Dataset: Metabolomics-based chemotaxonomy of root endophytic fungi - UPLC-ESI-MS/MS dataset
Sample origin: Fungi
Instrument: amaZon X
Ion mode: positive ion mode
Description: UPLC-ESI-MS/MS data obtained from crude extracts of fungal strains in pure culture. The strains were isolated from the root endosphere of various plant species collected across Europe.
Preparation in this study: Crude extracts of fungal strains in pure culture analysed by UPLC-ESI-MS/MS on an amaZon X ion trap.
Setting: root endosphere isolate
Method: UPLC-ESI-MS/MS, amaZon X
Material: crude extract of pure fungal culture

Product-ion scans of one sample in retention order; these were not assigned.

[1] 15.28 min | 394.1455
strong (>30%): 268.1484
medium (5-30%): 199.1373 211.1532 251.1624 267.1598 269.1478 270.1424 283.2325 335.2466
weak (<5%): 215.1623 225.0997 241.2072 265.1453 291.2061 309.1748 323.1713 336.2466 375.2961

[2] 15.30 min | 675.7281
strong (>30%): 419.1377 541.2802 542.3222
medium (5-30%): 263.1461 285.1578 419.8661 420.1571 543.3484 673.2572
weak (<5%): 256.9907 365.3038 497.2269 517.4255 595.4909 615.2950 655.4910 656.5690 673.9946

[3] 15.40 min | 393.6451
strong (>30%): 268.1516 269.1763
medium (5-30%): 134.1659 199.1238 211.1716 251.1656 267.1500 270.1615 309.1882 335.2411 336.2347
weak (<5%): 227.1068 241.1390 249.1547 283.2506 322.2110 323.1957 375.2688

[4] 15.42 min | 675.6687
strong (>30%): 391.2254 419.1640 517.3512 541.3769 657.4108 673.4182
medium (5-30%): 413.3185 433.2939 533.1316 536.3413 542.3623 557.4839 603.3875 629.4748 638.4218 640.4996 655.4662 656.4446

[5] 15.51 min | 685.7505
strong (>30%): 429.2337 515.4219 611.2333 683.4725
medium (5-30%): 371.2367 388.2420 405.0845 428.9505 481.2719 495.7719 569.2677 575.3801 612.4892 617.4221 625.2925 666.3811 674.7410 683.8500

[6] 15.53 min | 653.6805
strong (>30%): 371.2322
medium (5-30%): 313.1724 314.1987 317.2214 329.2510 331.2104 372.2144 373.1434 635.2976
weak (<5%): 271.1660 330.1005 341.3661 438.1469 525.2640 541.2866 619.4836 636.3748 651.5814

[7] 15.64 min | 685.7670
strong (>30%): 429.2384
medium (5-30%): 329.1963 371.2485 372.1984 387.1392 430.2428 515.3280 683.4457
weak (<5%): 388.1536 489.3517 513.2935 579.3434 586.2941 590.7406 610.2360 611.3842 635.9906 667.4429

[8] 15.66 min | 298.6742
strong (>30%): 140.8670 154.9596 182.0842 224.0222 228.8036 240.2965 253.2150 270.1193 271.0114 279.0753 280.3277 282.3101 288.9280
medium (5-30%): 252.7713 254.9590 256.1421 259.9902 264.0536

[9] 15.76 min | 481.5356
strong (>30%): 355.2000
medium (5-30%): 325.1512 356.2014 453.2529
weak (<5%): 326.1151

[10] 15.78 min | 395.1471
strong (>30%): 269.1707 311.2108 377.2966
medium (5-30%): 173.1227 215.1700 241.1719 251.1744 253.1998 267.1519 268.1853 270.1070 271.1679 293.2287 307.2541 312.2455 325.2380 337.2518 378.2805

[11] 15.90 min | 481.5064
strong (>30%): 283.1486 355.1991 465.2791
medium (5-30%): 239.1151 265.2562 272.3373 296.1039 325.1832 356.1880 422.2426 435.1635 437.3453 453.2525 458.8730 459.1898 462.3378 463.1535 464.3940

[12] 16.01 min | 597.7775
strong (>30%): 317.1992
medium (5-30%): 313.1909 318.1660 319.2450 340.3405
weak (<5%): 255.1369 551.3251 596.2628
